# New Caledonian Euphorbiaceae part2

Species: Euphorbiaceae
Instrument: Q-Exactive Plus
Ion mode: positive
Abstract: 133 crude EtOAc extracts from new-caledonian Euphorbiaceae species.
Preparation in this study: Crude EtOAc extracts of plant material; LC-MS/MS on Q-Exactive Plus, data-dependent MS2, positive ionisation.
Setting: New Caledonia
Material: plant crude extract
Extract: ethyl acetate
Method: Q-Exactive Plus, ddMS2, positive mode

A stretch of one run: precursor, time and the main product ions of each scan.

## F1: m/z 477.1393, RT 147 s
50-100%: 195.029 261.039
20-50%: 219.029 165.018
5-20%: 243.029 191.034 147.044 177.018 297.076 193.013 215.034 233.044 205.050 262.042

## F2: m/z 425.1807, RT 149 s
50-100%: 217.122 245.117
20-50%: 199.111 263.128 189.127 227.107
5-20%: 127.039 114.091 69.070 171.117 85.029 187.112 69.034 109.029

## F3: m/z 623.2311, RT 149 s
50-100%: 623.231
20-50%: 593.220
5-20%: 483.182 114.092 453.173 339.141 594.223
0-5%: 575.212 162.029 137.059 558.794 467.191 535.622 503.794

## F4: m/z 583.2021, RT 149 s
50-100%: 177.055
20-50%: 145.028 63.992
5-20%: 149.060 191.070 63.996 121.065 178.059 217.122
0-5%: 231.065 111.081 114.091 85.065 245.118

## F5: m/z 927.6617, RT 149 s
50-100%: 927.661

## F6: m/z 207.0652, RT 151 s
50-100%: 119.049 189.055 147.044 175.039
20-50%: 91.055 207.065
5-20%: 177.055 192.042 145.028 184.969 179.070 157.040 190.058 129.034

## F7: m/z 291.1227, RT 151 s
50-100%: 249.112 231.102
20-50%: 291.123 187.075 216.078
5-20%: 159.080 170.073 171.081 189.091 198.068 204.078 199.076 131.086 232.105

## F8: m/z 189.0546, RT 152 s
50-100%: 189.055
5-20%: 129.034 161.060
0-5%: 131.049 63.886 130.037 146.036 144.947 63.890 105.070 133.065 162.063 79.022 119.086

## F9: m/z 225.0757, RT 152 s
50-100%: 147.044 119.049 175.039 165.007
20-50%: 95.050 91.055 207.065 67.055
5-20%: 123.044 165.055 137.012 93.070 62.019 189.054

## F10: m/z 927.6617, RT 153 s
50-100%: 927.661
0-5%: 64.381

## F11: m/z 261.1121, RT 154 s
50-100%: 201.091 219.101
20-50%: 189.091
5-20%: 159.081 186.067 174.067 169.065 202.093 141.070 220.106 170.072 261.112 157.065 131.086

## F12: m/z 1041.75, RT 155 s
50-100%: 1041.748 1040.746

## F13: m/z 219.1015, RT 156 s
50-100%: 189.091 174.067
20-50%: 219.101 201.091 159.080 131.086
5-20%: 157.065 141.070 169.064 129.070 186.067 175.075 159.006 64.036

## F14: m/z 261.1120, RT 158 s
50-100%: 201.091 219.101
20-50%: 189.091 64.090
5-20%: 186.067 141.070 169.065 261.108 159.080 170.072
0-5%: 174.067 202.094 192.962 122.104

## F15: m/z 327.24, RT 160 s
50-100%: 114.091
20-50%: 137.060
5-20%: 163.075 133.065 228.159 115.095
0-5%: 96.081 209.164 131.049 151.076 69.071 135.080 227.175 113.107

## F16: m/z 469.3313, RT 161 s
50-100%: 189.164 135.117 121.101 95.086 107.086
20-50%: 149.132 109.101 119.086 203.179 191.179 423.326 147.117 163.148 133.101

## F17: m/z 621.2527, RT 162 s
50-100%: 234.086
20-50%: 409.147 231.099 185.042 621.253
5-20%: 113.021 207.102 235.092 219.063 201.037 189.052 95.011 64.000 112.013

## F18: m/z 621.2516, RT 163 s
50-100%: 234.086
20-50%: 409.148 185.042 231.099 235.091
5-20%: 114.092 621.252 113.021 207.102 410.149 95.011 219.064 189.052 112.014

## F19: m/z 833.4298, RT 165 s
50-100%: 627.386 185.042
20-50%: 789.440 628.391
5-20%: 790.442 64.025 203.052 64.021
0-5%: 347.094 833.429 245.050 362.074 641.936 229.911

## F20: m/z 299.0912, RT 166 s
50-100%: 105.034
20-50%: 177.055
5-20%: 114.092 159.044
0-5%: 106.037 63.904 131.049 95.050 103.054 149.060 121.065 178.058 253.195 93.070

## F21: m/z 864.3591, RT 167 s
50-100%: 275.993
5-20%: 276.999 443.130 234.990 444.134 249.073 215.972
0-5%: 378.024 199.976 287.993 289.000 189.164 169.966 185.961

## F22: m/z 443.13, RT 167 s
50-100%: 249.073 443.132
20-50%: 64.075 177.055 217.047 199.037
5-20%: 114.092 235.057 147.041 231.062 341.099 125.021 209.080
0-5%: 95.086

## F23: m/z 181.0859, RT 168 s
50-100%: 181.086 121.065
20-50%: 93.070 166.062 157.011 84.960 91.055 149.060 174.985
5-20%: 103.055 61.011 152.951 148.052 159.006

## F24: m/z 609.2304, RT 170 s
50-100%: 412.149
20-50%: 397.125 394.135 382.137
5-20%: 609.227 413.152 363.117 383.142 381.131 379.116
0-5%: 234.086 425.158 411.140 114.091

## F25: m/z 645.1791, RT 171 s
50-100%: 257.042 451.120 189.054 289.067
20-50%: 147.044
5-20%: 211.036 229.047 153.016 245.063 203.052 452.127 175.039 185.042
0-5%: 197.020

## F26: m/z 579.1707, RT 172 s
50-100%: 207.065 175.039 147.044 63.961
20-50%: 119.049
5-20%: 63.958
0-5%: 297.005 91.055 564.073 161.061 347.788 157.146 446.196 104.891

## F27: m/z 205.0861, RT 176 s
50-100%: 145.065 173.060
20-50%: 117.070
5-20%: 155.060 190.062 115.054 84.960 63.924 205.085 146.068 161.059
0-5%: 174.063 103.054 118.073

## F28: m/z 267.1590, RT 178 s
50-100%: 231.138 187.148 107.086 267.157
20-50%: 203.143 125.060 249.148 213.127 125.096 145.101 95.086 161.059 185.132 105.070

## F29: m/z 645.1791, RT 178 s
50-100%: 257.042 451.120 189.054 147.044 289.068
20-50%: 229.046
5-20%: 211.037 185.042 175.039 452.125 153.016 203.053 197.021 119.049

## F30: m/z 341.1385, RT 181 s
50-100%: 137.060 291.101
20-50%: 271.096 263.106 270.089 187.075 239.070 175.075 189.091
5-20%: 283.097 279.101 211.075 231.080 114.091

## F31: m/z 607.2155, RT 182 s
50-100%: 412.149
20-50%: 397.126 394.138 382.139
5-20%: 379.115 363.120 381.130 413.153 411.141
0-5%: 383.143 395.143 189.052 114.092 201.052

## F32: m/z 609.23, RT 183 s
50-100%: 189.052
20-50%: 217.083 203.068 414.164
5-20%: 413.152 204.075 399.140
0-5%: 383.145 385.163 233.078 415.167 190.056 412.146 114.091

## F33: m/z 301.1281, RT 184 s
50-100%: 177.054 149.059
20-50%: 269.080 151.039
5-20%: 62.019 151.075 241.086 273.112 255.210 137.060 181.065 209.059 235.097
0-5%: 213.091

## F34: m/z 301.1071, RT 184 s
50-100%: 177.054
20-50%: 149.059 269.080 151.039
5-20%: 62.019 273.111 241.087 137.059 151.075 181.064 255.210 209.059 178.058
0-5%: 283.096

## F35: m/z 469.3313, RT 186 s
50-100%: 189.164 135.117 95.086 121.101 107.086 149.132 203.179
20-50%: 109.101 119.086 163.148 191.179 147.117 133.101 93.070

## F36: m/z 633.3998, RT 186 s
50-100%: 189.164 121.101 95.086 135.117 85.029 163.148 191.179 71.050
20-50%: 107.086 149.132 109.101 203.179 119.086 63.927

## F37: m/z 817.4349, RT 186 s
50-100%: 185.042 611.390
20-50%: 773.445 64.028
5-20%: 64.032 774.438 612.391
0-5%: 60.045 186.045 793.122 201.039 114.091

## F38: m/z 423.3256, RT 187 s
50-100%: 377.320 189.164 201.164 187.149 95.086 423.326 119.086 133.101 203.179 175.148
20-50%: 107.086 173.133 161.133 109.101

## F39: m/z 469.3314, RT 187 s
50-100%: 135.117 189.164 95.086 121.101 107.086 109.101 119.086 149.132
20-50%: 203.179 147.117 163.148 93.070 133.101 191.179

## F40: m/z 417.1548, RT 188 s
50-100%: 167.070 181.049
20-50%: 191.070 173.060 151.039 137.060
5-20%: 131.049 114.092
0-5%: 157.065 164.937 235.096 288.032 285.086 178.075

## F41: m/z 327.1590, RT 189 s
50-100%: 137.060 163.075
20-50%: 133.065 131.049
5-20%: 95.086 67.055 145.065 121.065 151.075 103.054 135.080 107.086 123.080
0-5%: 89.060

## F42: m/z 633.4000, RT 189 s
50-100%: 85.029 189.164 71.050 163.148 95.086 121.101 135.117 191.179
20-50%: 109.101 107.086 149.133 119.086 64.065 175.148

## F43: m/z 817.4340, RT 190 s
50-100%: 185.042
20-50%: 611.391 773.445
5-20%: 612.393 774.449 817.427
0-5%: 186.046 85.029 187.058 675.529 204.849

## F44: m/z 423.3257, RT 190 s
50-100%: 377.320 95.086 423.325 107.086
20-50%: 201.164 281.226 121.101 163.148 135.117 119.086 81.070 189.164 187.148 149.132

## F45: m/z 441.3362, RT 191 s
50-100%: 227.180 229.195 95.086 121.101
20-50%: 201.164 163.148 119.086 135.117 215.180 107.086 273.185 241.195 173.133 109.101

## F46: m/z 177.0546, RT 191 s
50-100%: 177.055
20-50%: 105.070 149.060 159.044 121.065
5-20%: 93.070 131.049 145.028 103.055 91.055 117.034 105.034
0-5%: 79.055 106.042

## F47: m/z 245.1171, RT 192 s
50-100%: 199.112 227.106
20-50%: 245.117 69.034 171.117 181.101
5-20%: 209.096 184.088 172.088 157.101 143.086 212.083 203.106 185.097

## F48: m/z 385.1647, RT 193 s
50-100%: 310.119
20-50%: 354.146
5-20%: 311.123 114.092 339.122
0-5%: 355.150 295.098 95.086 297.110 167.070 96.081 307.094 266.310 174.914

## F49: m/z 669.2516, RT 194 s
50-100%: 233.078 247.093 189.052
20-50%: 234.086
5-20%: 205.047 444.176 429.152 248.097
0-5%: 441.152 443.167 413.152 190.056 407.881 411.138

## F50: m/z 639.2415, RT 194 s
50-100%: 233.078 247.094 189.052
20-50%: 234.085
5-20%: 444.175 89.060 411.140 415.173
0-5%: 73.029 235.092 429.150 413.154 190.056 443.168

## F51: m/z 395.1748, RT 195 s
50-100%: 98.097 311.117
5-20%: 182.154
0-5%: 312.119 99.100 395.171 96.081 294.090 57.071 85.065 183.157 329.197 293.107 214.028

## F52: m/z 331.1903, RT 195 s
50-100%: 83.050
20-50%: 55.055
5-20%: 331.187 151.039 135.080 95.086 299.090 313.179
0-5%: 187.111 285.184 69.070 171.117 107.086 199.111

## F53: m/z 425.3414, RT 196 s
50-100%: 189.164 95.086 191.179 379.334
20-50%: 149.133 107.086 203.179 121.101 137.132 81.070 109.101 135.117 229.194 119.086

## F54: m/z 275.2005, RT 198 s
50-100%: 133.101 275.200 105.070 147.117 119.086
20-50%: 81.070 91.055 145.101 93.070 95.086 107.086 121.101 131.085 67.055

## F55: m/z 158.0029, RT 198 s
50-100%: 125.002 106.992
20-50%: 128.951 97.008 55.935
5-20%: 78.997 135.945 115.964 146.961 117.960 90.948 107.950
0-5%: 88.969 153.956

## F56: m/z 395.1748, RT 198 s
50-100%: 98.097
20-50%: 311.117
5-20%: 182.154
0-5%: 312.120 99.100 96.081 395.173 85.065 329.198 293.108

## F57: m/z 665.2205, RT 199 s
50-100%: 440.143 425.121
20-50%: 63.931 63.927
5-20%: 231.063 217.047 426.123
0-5%: 441.147 536.865 279.067 95.086 655.378 298.194 174.812

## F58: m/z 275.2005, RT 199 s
50-100%: 133.101 105.070 119.086 275.200 147.117
20-50%: 91.055 93.070 81.070 107.086 95.086 67.055 145.101 121.101 79.055

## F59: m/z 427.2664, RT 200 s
50-100%: 427.266
0-5%: 121.029 114.092 414.379 304.884 300.261 232.068

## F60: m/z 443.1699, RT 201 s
50-100%: 368.125 383.148 353.102
20-50%: 291.101 234.085 337.108 189.052 308.105 263.105 293.080 290.094 307.096 336.098 229.086

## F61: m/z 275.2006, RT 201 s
50-100%: 133.101 275.200 119.086 105.070 147.117
20-50%: 91.055 81.070 93.070 107.086 95.086 121.101 145.101 159.117 79.055

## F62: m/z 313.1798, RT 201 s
50-100%: 197.096 173.096 185.096 295.169 251.142 159.080
20-50%: 213.127 147.080 269.154 199.111 211.113 81.070 64.943 187.112

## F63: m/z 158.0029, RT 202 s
50-100%: 106.992 125.003
20-50%: 128.951 97.008 55.935
5-20%: 78.998 135.945 115.964 146.961 117.960 90.948
0-5%: 107.951 74.938 88.969

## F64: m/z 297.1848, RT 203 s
50-100%: 279.174 223.111 225.128 95.086 81.070 237.127 197.096
20-50%: 109.101 297.186 67.055 211.111 236.119 250.134
5-20%: 69.070

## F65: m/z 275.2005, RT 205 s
50-100%: 275.200 119.086 133.101 147.117 105.070 91.055
20-50%: 81.070 95.086 67.055 107.086 145.101 93.070 159.117 131.085

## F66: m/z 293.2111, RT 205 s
50-100%: 81.070 95.086 67.055 93.070 119.086 105.070 133.101 275.202 69.071 145.101 131.085 107.086
20-50%: 71.050 91.055

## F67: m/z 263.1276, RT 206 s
50-100%: 201.127
20-50%: 107.086
5-20%: 245.117 173.132 217.122 173.096 199.112 202.131 121.065 93.070 175.074 263.124 131.085 145.101

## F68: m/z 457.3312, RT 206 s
50-100%: 229.195
20-50%: 119.086 241.195 121.101 161.133 95.086
5-20%: 215.180 107.086 173.132 145.101 109.102 187.148 135.117 133.101

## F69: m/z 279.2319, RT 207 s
50-100%: 81.070 95.086 67.055 109.101
20-50%: 69.070 121.101 93.070 135.117 107.086 123.117
5-20%: 79.055 83.086 55.055 149.023

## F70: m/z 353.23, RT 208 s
50-100%: 63.948 353.232
20-50%: 181.083
5-20%: 199.080
0-5%: 144.011

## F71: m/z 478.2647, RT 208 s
50-100%: 63.991
20-50%: 155.070
5-20%: 137.059 424.329 369.807 321.712 346.764 74.888

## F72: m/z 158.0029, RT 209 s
50-100%: 106.992 125.003
20-50%: 97.008 128.951 55.935 78.998
5-20%: 135.945 115.964 146.961 117.960 90.948 107.951
0-5%: 74.938 88.969

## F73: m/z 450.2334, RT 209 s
50-100%: 155.070
20-50%: 173.081
5-20%: 217.107 111.044 433.207 156.073
0-5%: 55.055 199.096 389.179 189.164 83.086 127.075 129.054 181.050

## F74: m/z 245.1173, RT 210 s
50-100%: 199.112 227.107
20-50%: 245.117 69.034 171.116 181.101
5-20%: 209.096 172.088 184.088 157.101 143.085 185.096 212.083 156.093

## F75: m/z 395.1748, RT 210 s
50-100%: 98.097 311.117
5-20%: 182.154 63.935
0-5%: 63.931 312.119 99.100 57.070 395.171 294.089 329.199 96.081 145.101 293.104

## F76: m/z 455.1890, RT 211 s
50-100%: 455.188
0-5%: 133.102 119.086 145.101 109.101 131.086 92.087 121.101 95.086 147.114

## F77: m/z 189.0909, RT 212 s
50-100%: 189.091
20-50%: 161.096 174.067 143.085
5-20%: 133.101 69.034 105.070 161.060 146.073 171.080 128.062 119.086 129.033 147.080

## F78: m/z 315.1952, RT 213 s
50-100%: 163.075
20-50%: 189.091 213.091 95.086
5-20%: 135.080 297.184 269.153 109.102 215.107 203.106 201.090 241.121 227.107 315.195

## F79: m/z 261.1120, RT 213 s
50-100%: 261.112
5-20%: 243.101 199.112
0-5%: 244.104 246.088 215.107 200.115 171.117 219.101 192.961

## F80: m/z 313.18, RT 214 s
50-100%: 185.096 197.096 253.123
20-50%: 83.086 147.080 199.111 267.174 69.070 253.158 173.096 295.170 211.112 313.179 95.086

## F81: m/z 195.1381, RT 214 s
50-100%: 81.070 135.117 93.070 67.055
20-50%: 95.086 133.101 91.055 107.086 79.055 149.132 195.138 159.117 81.034 177.127

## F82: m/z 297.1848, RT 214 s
50-100%: 213.091 95.086 189.091
20-50%: 297.184 109.101 241.122 201.091 185.096 227.107 215.107 163.075 67.055 55.055 81.070

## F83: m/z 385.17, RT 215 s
50-100%: 267.067 245.047 229.052
20-50%: 285.078 349.146 257.082
5-20%: 201.036 249.057 237.057 265.051 227.036 241.052 221.063 255.068

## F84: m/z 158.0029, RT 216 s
50-100%: 106.992 125.002
20-50%: 97.008 128.951 55.935
5-20%: 78.997 135.945 115.964 117.960 146.961 90.948
0-5%: 74.938 107.950 72.938

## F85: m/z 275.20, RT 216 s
50-100%: 133.101 275.200 119.086 147.117 105.070 81.070 91.055
20-50%: 107.086 149.096 93.070 95.086 145.101 121.101 109.101

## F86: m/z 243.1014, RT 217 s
50-100%: 243.101 225.091
20-50%: 197.096
5-20%: 215.106 200.083 201.090 199.111 226.094 187.112
0-5%: 173.096 169.101 171.117 184.089 84.960

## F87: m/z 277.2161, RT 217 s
50-100%: 93.070 107.086 81.070 277.216 95.086 135.117 67.055 79.055 121.101
20-50%: 119.086 109.101 69.070 133.101 149.132

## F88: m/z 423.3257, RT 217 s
50-100%: 95.086 377.320 107.086 119.085 201.164 121.101 163.148 135.117 423.325 109.101 81.070
20-50%: 189.164 281.226 187.148

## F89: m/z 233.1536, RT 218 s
50-100%: 233.153
20-50%: 197.132
5-20%: 215.143 173.132 145.101 187.148 182.109
0-5%: 131.085 187.111 119.086 159.117 198.136 159.080 173.096

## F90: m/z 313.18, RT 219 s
50-100%: 185.096 163.075
20-50%: 189.091 83.086 313.179 214.098 147.080 215.106 295.169 213.091 197.096 69.070 187.075 199.111

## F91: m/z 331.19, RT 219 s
50-100%: 189.091 163.075
20-50%: 95.086
5-20%: 215.107 197.096 185.096 187.075 213.091 111.081 161.096 279.174 223.111 190.094 175.075
